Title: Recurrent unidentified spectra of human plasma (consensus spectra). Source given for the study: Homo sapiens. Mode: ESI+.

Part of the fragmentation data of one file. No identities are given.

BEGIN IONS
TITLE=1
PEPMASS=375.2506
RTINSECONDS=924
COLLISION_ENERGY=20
375.2504 999
334.1585 27
245.9234 19
80.9464 16
335.1657 15
333.8519 15
232.9273 14
90.9752 11
250.9379 9
292.9263 8
135.0016 8
263.9346 7
72.0793 6
END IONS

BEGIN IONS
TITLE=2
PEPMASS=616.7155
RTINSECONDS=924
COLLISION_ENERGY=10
616.7158 999
613.3142 239
613.5141 216
613.1136 157
613.7143 135
613.9151 44
614.1145 21
END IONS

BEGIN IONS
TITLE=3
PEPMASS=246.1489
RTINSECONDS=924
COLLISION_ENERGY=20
246.1490 999
237.1437 47
176.9719 12
204.9670 6
END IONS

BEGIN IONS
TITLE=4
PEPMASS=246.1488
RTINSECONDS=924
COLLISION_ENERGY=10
246.1489 999
204.9668 22
END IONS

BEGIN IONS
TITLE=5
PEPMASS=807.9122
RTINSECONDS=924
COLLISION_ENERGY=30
311.1347 999
72.0805 654
385.2443 573
283.1398 555
70.0648 541
155.0812 508
254.1497 495
807.9119 388
382.1719 357
226.1546 233
120.0805 167
112.0865 144
115.0862 142
231.1700 141
86.0961 124
312.1378 108
272.1603 99
439.1935 92
END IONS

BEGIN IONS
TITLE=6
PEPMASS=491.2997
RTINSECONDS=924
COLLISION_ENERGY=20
491.2961 999
END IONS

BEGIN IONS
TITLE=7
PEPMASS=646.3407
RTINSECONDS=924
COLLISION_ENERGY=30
129.1019 999
316.1502 634
186.1235 486
120.0805 482
226.1548 383
110.0710 338
84.0805 253
227.1024 228
70.0648 227
86.0962 204
136.0754 160
72.0805 127
84.0441 104
351.1775 98
101.0707 98
541.2979 85
333.1666 83
225.0979 82
END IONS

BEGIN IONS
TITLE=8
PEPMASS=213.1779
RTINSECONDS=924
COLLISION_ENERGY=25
141.1146 999
100.1119 686
199.1805 506
182.1539 430
213.1777 301
149.9402 218
131.9296 124
155.1121 119
55.0539 103
83.0853 87
210.1489 82
84.9594 68
117.1384 61
149.9608 53
172.1569 52
200.1840 52
209.1649 42
183.1573 39
END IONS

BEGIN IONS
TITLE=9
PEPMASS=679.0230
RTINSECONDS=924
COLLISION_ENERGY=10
679.0227 999
676.6864 17
END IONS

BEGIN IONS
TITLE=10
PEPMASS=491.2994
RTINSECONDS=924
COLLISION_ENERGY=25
491.2958 999
END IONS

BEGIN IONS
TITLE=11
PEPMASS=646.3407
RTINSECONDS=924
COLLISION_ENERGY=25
186.1234 999
129.1019 979
316.1501 706
120.0805 491
226.1548 322
110.0709 297
646.3407 222
593.3139 196
351.1774 192
214.1181 188
86.0961 186
593.0631 158
227.1024 157
84.0805 152
70.0648 151
593.5651 146
72.0804 134
541.2987 114
END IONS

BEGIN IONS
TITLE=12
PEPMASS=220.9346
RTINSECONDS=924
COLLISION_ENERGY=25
90.9765 999
114.9714 663
134.0124 535
174.9849 490
198.0009 386
116.0018 341
175.0278 224
84.9596 191
97.9912 163
56.9646 152
137.9873 124
89.0596 121
157.0172 118
156.9689 111
176.9719 92
166.9874 84
132.9818 83
152.0228 69
END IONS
